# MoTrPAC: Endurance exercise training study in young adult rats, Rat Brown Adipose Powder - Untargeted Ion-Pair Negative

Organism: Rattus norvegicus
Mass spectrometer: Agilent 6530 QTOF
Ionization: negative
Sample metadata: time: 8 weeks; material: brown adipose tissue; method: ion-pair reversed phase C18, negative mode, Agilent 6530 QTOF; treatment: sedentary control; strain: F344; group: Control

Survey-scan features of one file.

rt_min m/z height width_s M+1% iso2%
1.08 1155.936 6.0e3 7 - -
1.08 1124.459 4.0e3 6 - -
1.08 60.020 2.1e3 8 - -
1.09 1170.875 8.8e3 4 - -
1.09 864.961 8.0e3 6 - -
1.09 782.955 7.9e3 6 - -
1.09 1130.941 7.7e3 7 86 -
1.09 1114.962 7.5e3 4 99 -
1.09 962.938 7.1e3 6 - -
1.09 700.951 6.7e3 6 - -
1.09 880.935 6.6e3 5 - -
1.09 1089.933 6.2e3 7 - -
1.09 798.929 6.2e3 6 - -
1.09 684.977 5.3e3 6 - -
1.09 1075.465 4.8e3 4 - -
1.09 1197.466 4.5e3 4 59 -
1.09 1157.467 4.5e3 4 - -
1.09 1165.455 4.2e3 6 92 -
1.09 586.998 3.6e3 6 - -
1.09 934.975 3.4e3 4 - -
1.09 716.926 3.0e3 6 - -
1.09 1045.016 2.8e3 4 - -
1.11 1043.948 9.7e3 7 86 -
1.11 1125.954 8.4e3 4 - -
1.11 1032.959 8.0e3 5 82 -
1.11 978.915 5.5e3 6 - -
1.11 1157.902 4.9e3 4 - -
1.11 1179.935 4.5e3 6 - -
1.11 1048.939 4.2e3 6 - -
1.11 618.947 3.8e3 6 - -
1.11 1025.470 3.8e3 4 84 -
1.11 1108.473 3.8e3 4 - -
1.11 1007.933 3.1e3 6 - -
1.11 158.994 3.0e3 4 - -
1.11 1187.925 2.9e3 5 - -
1.14 701.027 2.9e3 5 - -
1.16 154.063 7.5e3 4 - -
1.16 1060.993 4.4e3 7 - -
1.18 234.977 7.0e3 3 - -
1.18 299.007 6.4e3 4 - -
